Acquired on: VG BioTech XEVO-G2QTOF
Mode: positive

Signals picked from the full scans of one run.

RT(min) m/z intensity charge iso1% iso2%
11.14 283.223 2.9e2 - - -
11.15 236.141 3.1e2 - - -
11.15 309.224 3.1e2 - - -
11.15 102.075 2.9e2 - - -
11.15 225.168 5.7e2 - - -
11.15 187.124 3.0e2 - - -
11.15 339.343 2.8e2 - - -
11.15 279.234 3.5e2 - - -
11.16 112.087 4.0e2 - - -
11.16 153.129 3.9e2 - - -
11.16 136.020 3.8e2 - - -
11.16 297.241 3.4e2 - - -
11.16 207.161 4.4e2 - - -
11.16 225.172 4.0e2 - - -
11.16 525.225 3.1e2 - - -
11.16 289.140 3.0e2 - - -
11.16 279.238 3.3e2 - - -
11.17 235.180 4.1e2 - - -
11.17 283.275 5.8e2 - - -
11.17 149.021 4.7e2 - - -
11.17 170.096 3.7e2 - - -
11.17 153.139 7.0e2 - - -
11.17 354.415 2.8e2 - - -
11.17 184.132 3.9e2 - - -
11.17 672.529 3.2e2 - - -
11.18 245.116 4.9e2 - - -
11.18 184.985 3.6e2 - - -
11.18 279.228 3.4e2 - - -
11.18 151.098 2.9e2 - - -
11.18 100.076 4.8e2 - - -
11.18 189.962 3.2e2 - - -
11.18 102.072 2.8e2 - - -
11.19 254.156 4.2e2 - - -
11.19 149.024 3.4e2 - - -
11.19 130.161 4.8e2 - - -
11.19 112.017 4.1e2 - - -
11.19 295.225 3.2e2 - - -
11.19 525.223 2.8e2 - - -
11.19 187.127 4.0e2 - - -
11.19 391.284 3.6e2 - - -
11.20 235.183 5.2e2 - - -
11.20 170.096 2.7e2 - - -
11.20 270.279 4.8e2 - - -
11.20 256.266 3.5e2 - - -
11.20 592.261 6.4e2 - - -
11.20 256.262 3.9e2 - - -
11.20 225.168 4.2e2 - - -
11.20 240.269 3.7e2 - - -
11.21 279.229 3.2e2 - - -
11.21 283.262 5.9e2 - - -
11.21 200.164 3.8e2 - - -
11.21 354.407 3.0e2 - - -
11.22 279.093 3.3e2 - - -
11.22 200.132 3.6e2 - - -
11.22 200.123 4.1e2 - - -
11.22 525.220 3.1e2 - - -
11.22 235.182 5.4e2 - - -
11.22 100.073 3.5e2 - - -
11.22 391.344 3.1e2 - - -
11.22 172.115 3.1e2 - - -
11.23 245.114 3.7e2 - - -
11.23 499.099 3.3e2 - - -
11.23 501.100 3.0e2 - - -
11.23 187.127 3.6e2 - - -
11.23 349.178 3.0e2 - - -
11.23 592.270 3.0e2 - - -
11.23 149.024 3.8e2 - - -
11.23 102.075 3.0e2 - - -
11.23 251.189 4.0e2 - - -
11.24 236.143 3.8e2 - - -
11.24 272.276 3.2e2 - - -
11.24 593.267 3.7e2 - - -
11.24 281.246 3.5e2 - - -
11.24 283.261 5.3e2 - - -
11.24 281.249 3.6e2 - - -
11.24 112.087 3.5e2 - - -
11.25 279.096 3.8e2 1 26 -
11.25 200.132 3.5e2 - - -
11.25 207.160 4.7e2 - - -
11.25 335.198 2.8e2 - - -
11.25 245.119 4.5e2 - - -
11.26 279.232 4.2e2 - - -
11.26 200.166 2.9e2 - - -
11.26 158.118 3.7e2 - - -
11.26 282.282 3.0e2 - - -
11.26 207.155 2.9e2 - - -
11.27 142.098 3.5e2 - - -
11.27 187.124 3.2e2 - - -
11.27 200.128 4.2e2 - - -
11.27 347.176 2.8e2 - - -
11.27 283.266 3.1e2 - - -
11.27 240.153 3.0e2 - - -
11.27 385.344 2.9e2 - - -
11.28 385.348 4.2e2 - - -
11.28 245.110 4.1e2 - - -
11.28 112.015 3.0e2 - - -
11.28 130.159 5.8e2 - - -
11.29 281.246 3.6e2 - - -
11.29 235.180 3.2e2 - - -
11.29 189.963 3.1e2 - - -
11.29 289.144 3.6e2 - - -
11.29 297.241 3.0e2 - - -
11.29 184.133 5.5e2 - - -
11.29 423.305 3.8e2 - - -
11.29 200.166 3.6e2 - - -
11.30 349.178 2.9e2 - - -
11.30 279.093 2.8e2 - - -
11.30 335.199 3.3e2 - - -
11.30 385.353 5.0e2 - - -
11.30 271.272 4.3e2 - - -
11.30 136.024 3.0e2 - - -
11.31 279.096 3.2e2 - - -
11.31 254.154 4.4e2 - - -
11.31 245.122 3.2e2 - - -
11.31 170.096 3.2e2 - - -
11.32 525.220 2.8e2 - - -
11.32 112.089 3.2e2 - - -
11.32 236.963 3.1e2 - - -
11.32 254.157 4.9e2 - - -
11.32 354.411 2.8e2 - - -
11.32 279.232 3.7e2 - - -
11.33 281.250 3.3e2 1 27 -
11.33 149.023 3.5e2 - - -
11.33 225.169 4.8e2 - - -
11.33 200.166 3.0e2 - - -
11.33 565.143 3.3e2 - - -
11.33 367.187 3.0e2 - - -
11.33 143.126 5.1e2 - - -
11.33 363.158 3.3e2 - - -
11.33 283.262 3.2e2 - - -
11.33 251.187 3.2e2 - - -
11.34 283.266 4.2e2 - - -
11.34 200.133 3.2e2 - - -
11.34 339.348 6.9e2 - - -
11.34 202.181 6.9e2 - - -
11.34 236.141 5.1e2 - - -
11.34 200.163 2.9e2 - - -
11.34 198.147 2.8e2 - - -
11.34 245.117 4.0e2 - - -
11.35 349.181 5.0e2 - - -
11.35 525.227 4.1e2 - - -
11.35 112.086 3.3e2 - - -
11.35 271.281 2.8e2 - - -
11.35 158.117 3.2e2 - - -
11.35 184.133 5.4e2 - - -
11.35 234.962 3.9e2 - - -
11.35 339.337 3.0e2 - - -
11.35 365.173 2.9e2 - - -
11.35 187.126 2.8e2 - - -
11.35 271.277 2.7e2 - - -
11.36 422.308 5.5e2 - - -
11.36 198.150 2.8e2 - - -
11.36 254.153 4.5e2 - - -
11.36 200.128 4.2e2 - - -
11.36 207.161 3.3e2 - - -
11.36 136.022 2.8e2 - - -
11.37 184.987 3.6e2 - - -
11.37 149.023 3.9e2 - - -
11.38 245.113 5.3e2 - - -
11.38 254.157 5.0e2 - - -
11.38 565.149 3.2e2 - - -
11.38 631.113 3.2e2 - - -
11.38 236.965 3.2e2 - - -
11.38 367.188 3.0e2 - - -
11.38 236.962 3.6e2 - - -
11.38 254.150 4.2e2 - - -
11.38 143.125 5.3e2 - - -
11.38 235.134 2.8e2 - - -
11.38 234.964 2.8e2 - - -
11.38 112.017 2.8e2 - - -
11.39 351.193 3.9e2 - - -
11.39 610.180 3.7e2 - - -
11.39 225.169 3.6e2 - - -
11.39 335.202 3.4e2 - - -
11.39 142.096 2.9e2 - - -
11.39 189.964 2.9e2 - - -
11.39 202.186 3.5e2 - - -
11.39 339.344 4.0e2 - - -
11.40 153.138 6.7e2 - - -
11.40 207.158 3.2e2 - - -
11.40 422.303 6.3e2 - - -
11.40 254.159 4.3e2 - - -
11.41 202.180 6.7e2 - - -
11.41 646.259 2.8e2 - - -
11.41 645.264 3.4e2 - - -
11.41 289.138 4.9e2 - - -
11.41 631.121 3.2e2 - - -
11.41 100.076 2.8e2 - - -
11.42 236.142 4.0e2 - - -
11.42 281.251 2.8e2 - - -
11.42 251.190 2.8e2 - - -
11.42 240.159 5.2e2 - - -
11.42 422.300 4.9e2 - - -
11.42 384.357 2.8e2 - - -
11.42 384.343 3.1e2 - - -
11.42 187.126 2.8e2 - - -
11.45 367.191 3.1e2 - - -
11.45 335.201 6.0e2 - - -
11.45 289.142 4.3e2 - - -
11.45 184.137 4.9e2 - - -
11.45 236.147 3.9e2 - - -
11.46 112.088 3.0e2 - - -
11.46 234.963 3.4e2 - - -
11.46 367.186 3.2e2 - - -
11.46 240.154 4.3e2 - - -
11.46 170.096 3.6e2 - - -
11.46 351.199 3.3e2 - - -
11.46 233.080 3.0e2 - - -
11.47 184.133 5.3e2 - - -
11.47 985.625 3.4e2 - - -
11.47 187.123 2.8e2 - - -
11.47 365.159 3.7e2 - - -
11.47 124.086 7.1e2 - - -
11.47 525.230 3.8e2 - - -
11.47 184.130 3.5e2 - - -
11.47 146.980 7.1e2 - - -
11.47 130.158 6.0e2 - - -
11.48 289.139 5.3e2 - - -
11.48 254.157 3.5e2 - - -
11.48 112.085 3.4e2 - - -
11.48 240.160 6.2e2 - - -
11.48 985.645 6.0e2 1 28 37
11.48 942.621 4.4e2 - - -
11.48 365.171 3.4e2 - - -
11.48 490.286 4.1e2 - - -
11.48 512.805 2.7e2 - - -
11.48 150.027 2.9e2 - - -
11.49 289.143 4.3e2 - - -
11.49 986.644 4.0e2 1 55 -
11.49 431.242 4.1e2 - - -
11.49 942.640 5.1e2 - - -
11.49 365.179 3.3e2 - - -
11.49 490.791 3.6e2 - - -
11.49 502.346 3.3e2 - - -
11.49 189.962 3.0e2 - - -
11.49 184.135 4.6e2 - - -
11.49 607.291 3.3e2 - - -
11.49 490.301 3.2e2 - - -
11.50 534.315 4.3e2 - - -
11.50 501.836 3.5e2 - - -
11.50 338.353 2.8e2 - - -
11.50 854.557 3.3e2 - - -
11.50 899.584 3.2e2 - - -
11.50 187.128 2.9e2 - - -
11.50 335.201 3.6e2 - - -
11.50 319.303 3.0e2 - - -
11.50 436.340 4.4e2 - - -
11.50 490.796 3.2e2 - - -
11.50 319.297 2.8e2 - - -
11.50 207.159 2.8e2 - - -
11.51 240.159 5.7e2 - - -
11.51 1029.667 2.8e2 - - -
11.51 810.563 4.4e2 - - -
11.51 338.339 4.0e2 - - -
11.51 112.086 3.9e2 - - -
11.51 349.177 4.3e2 - - -
11.51 200.125 3.8e2 - - -
11.51 899.596 3.1e2 - - -
11.51 767.516 2.8e2 - - -
11.51 431.238 3.8e2 - - -
11.51 744.588 3.1e2 - - -
11.52 855.557 3.0e2 1 47 -
11.52 985.636 5.0e2 - - -
11.52 409.271 4.6e2 - - -
11.52 899.579 3.1e2 - - -
11.52 236.144 3.0e2 - - -
11.52 146.979 5.7e2 - - -
11.52 942.615 6.6e2 - - -
11.52 832.637 4.6e2 - - -
11.52 876.662 3.8e2 - - -
11.52 721.468 3.1e2 - - -
11.52 436.341 2.8e2 - - -
11.52 501.838 4.8e2 - - -
11.52 282.302 4.6e2 - - -
11.52 365.170 3.8e2 - - -
11.52 920.685 3.6e2 - - -
11.53 371.317 4.3e2 1 24 -
11.53 700.568 3.8e2 - - -
11.53 200.128 4.6e2 - - -
11.53 184.133 3.7e2 - - -
11.53 479.823 3.7e2 - - -
11.53 512.800 3.0e2 - - -
11.53 744.586 4.6e2 1 34 -
11.53 354.411 2.9e2 - - -
11.53 700.545 2.8e2 - - -
11.53 187.126 3.0e2 - - -
11.53 565.155 2.9e2 - - -
11.54 985.651 6.9e2 - - -
11.54 104.107 6.1e2 - - -
11.54 490.290 5.5e2 2 59 -
11.54 245.115 7.2e2 - - -
11.54 236.139 3.5e2 - - -
11.54 189.959 2.9e2 - - -
11.54 722.494 4.7e2 - - -
11.54 811.540 3.0e2 - - -
11.54 279.165 2.8e2 - - -
11.54 700.557 7.1e2 - - -
11.54 146.980 5.7e2 - - -
11.54 289.145 4.6e2 - - -
11.54 942.642 4.1e2 - - -
11.54 254.155 3.7e2 - - -
11.54 678.475 3.5e2 - - -
11.55 338.349 5.5e2 - - -
11.55 723.496 3.7e2 - - -
11.55 490.283 3.6e2 - - -
11.55 365.165 3.4e2 - - -
11.55 897.614 5.7e2 - - -
11.55 349.176 3.8e2 - - -
11.55 656.535 7.2e2 1 30 -
11.55 942.606 4.5e2 - - -
11.55 335.199 4.0e2 - - -
11.55 251.186 3.2e2 - - -
11.55 236.964 3.3e2 - - -
11.55 112.088 3.0e2 - - -
11.55 392.294 2.9e2 - - -
11.55 811.532 3.9e2 - - -
11.55 367.190 3.2e2 - - -
11.55 767.510 3.6e2 - - -
11.55 136.021 3.3e2 - - -
11.55 153.145 3.2e2 - - -
11.56 590.399 3.8e2 1 37 -
11.56 381.172 2.9e2 - - -
11.56 234.963 3.4e2 - - -
11.56 184.135 3.2e2 - - -
11.56 170.094 3.0e2 - - -
11.56 942.626 5.0e2 1 51 -
11.56 899.592 3.1e2 - - -
11.56 678.454 5.8e2 - - -
11.56 240.156 3.3e2 - - -
11.56 189.961 3.1e2 - - -
11.57 788.609 4.2e2 1 35 -
11.57 723.497 3.5e2 - - -
11.57 678.472 5.8e2 1 58 -
11.57 351.195 4.4e2 - - -
11.57 635.438 4.2e2 1 25 -
11.57 354.411 3.0e2 - - -
11.57 546.386 2.9e2 - - -
11.57 282.298 2.8e2 - - -
11.57 338.339 6.2e2 - - -
11.57 854.575 5.5e2 - - -
11.57 898.612 4.0e2 1 30 -
11.57 349.171 3.6e2 - - -
11.57 512.310 2.8e2 - - -
11.58 391.289 6.2e2 - - -
11.58 153.142 5.5e2 - - -
11.58 590.409 5.5e2 - - -
11.58 524.458 4.4e2 - - -
11.58 679.453 2.9e2 - - -
11.58 678.466 6.4e2 - - -
11.58 143.126 5.3e2 - - -
11.58 985.641 2.9e2 1 80 -
11.59 365.176 3.4e2 - - -
11.59 353.212 3.0e2 - - -
11.59 480.424 2.9e2 - - -
11.59 236.960 3.7e2 - - -
11.59 391.278 3.2e2 - - -
11.59 365.167 4.5e2 - - -
11.59 591.413 3.1e2 - - -
11.59 634.426 6.2e2 - - -
11.59 546.384 5.4e2 - - -
11.59 502.357 5.0e2 - - -
11.59 942.615 3.1e2 - - -
11.59 810.549 6.3e2 - - -
11.59 723.487 4.2e2 - - -
11.59 236.146 4.0e2 - - -
11.59 354.402 2.8e2 - - -
11.59 480.431 3.4e2 - - -
11.59 458.338 3.2e2 - - -
11.59 100.075 3.1e2 - - -
11.59 187.130 3.0e2 - - -
11.60 458.331 3.2e2 - - -
11.60 508.461 3.1e2 - - -
11.60 464.436 3.0e2 - - -
11.60 591.405 2.9e2 - - -
11.60 700.572 2.9e2 - - -
11.60 254.154 4.6e2 - - -
11.60 545.392 5.6e2 - - -
11.60 236.963 3.9e2 - - -
11.60 590.422 2.9e2 - - -
11.60 413.309 6.4e2 - - -
11.60 338.347 5.6e2 - - -
11.60 240.159 5.5e2 - - -
11.60 202.177 4.6e2 - - -
11.60 634.451 3.2e2 1 45 -
11.60 723.497 3.0e2 - - -
11.61 766.523 4.4e2 - - -
11.61 721.500 7.0e2 - - -
11.61 941.643 4.3e2 - - -
11.61 233.079 3.0e2 - - -
11.61 335.197 5.3e2 - - -
11.61 785.473 3.3e2 - - -
11.61 635.430 3.2e2 - - -
11.61 367.193 3.2e2 - - -
11.61 367.185 4.4e2 - - -
11.61 634.430 3.8e2 - - -
11.61 191.960 3.0e2 - - -
11.61 235.181 3.0e2 - - -
11.61 353.212 2.8e2 - - -
11.61 281.293 6.4e2 - - -
11.61 546.376 2.8e2 1 53 -
